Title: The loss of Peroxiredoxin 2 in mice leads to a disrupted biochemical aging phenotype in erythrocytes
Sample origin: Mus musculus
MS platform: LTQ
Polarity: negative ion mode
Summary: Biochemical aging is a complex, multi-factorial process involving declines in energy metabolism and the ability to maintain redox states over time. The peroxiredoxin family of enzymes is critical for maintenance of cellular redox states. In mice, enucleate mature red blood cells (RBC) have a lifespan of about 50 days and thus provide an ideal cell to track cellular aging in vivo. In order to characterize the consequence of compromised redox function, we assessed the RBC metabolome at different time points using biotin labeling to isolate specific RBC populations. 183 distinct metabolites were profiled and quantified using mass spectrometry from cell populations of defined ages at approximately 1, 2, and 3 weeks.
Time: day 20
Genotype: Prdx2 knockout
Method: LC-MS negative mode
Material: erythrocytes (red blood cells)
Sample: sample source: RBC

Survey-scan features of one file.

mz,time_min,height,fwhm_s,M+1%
138.1,1.53,5.9e4,2,14
435.0,1.81,2.1e4,2,27
240.1,1.88,2.1e4,2,20
172.2,1.89,5.3e5,2,9
171.4,1.89,5.0e4,1,-
233.8,1.89,2.1e4,2,13
345.0,1.89,1.3e4,2,18
208.1,2.15,1.9e6,2,12
417.0,2.15,2.2e5,2,29
253.9,2.15,6.2e4,2,-
625.6,2.15,6.1e4,3,15
624.6,2.15,1.8e4,2,-
359.1,2.23,2.2e4,2,20
122.9,2.65,1.2e5,232,-
213.1,2.88,3.4e4,3,-
274.8,2.88,1.8e4,2,-
198.1,2.90,2.7e6,2,10
200.1,2.90,8.2e5,2,11
396.8,2.90,1.5e5,2,32
259.6,2.90,1.1e5,2,18
398.8,2.90,9.0e4,2,20
261.6,2.90,3.9e4,2,14
243.8,2.90,4.0e4,2,17
258.8,2.90,3.0e4,3,-
226.0,3.10,2.0e4,2,-
242.1,3.13,4.0e5,2,13
244.0,3.13,3.8e5,2,10
486.7,3.13,3.5e4,2,30
303.5,3.13,1.9e4,4,-
488.7,3.13,1.8e4,2,16
305.6,3.13,1.8e4,2,15
484.7,3.13,1.6e4,2,49
462.2,3.16,1.5e4,2,26
252.0,3.38,1.5e4,3,-
143.2,3.68,2.2e4,4,-
281.2,3.83,1.7e4,3,16
150.1,3.96,1.3e4,3,-
158.2,4.07,3.7e6,3,8
157.5,4.07,6.1e5,3,-
219.9,4.07,2.4e4,2,17
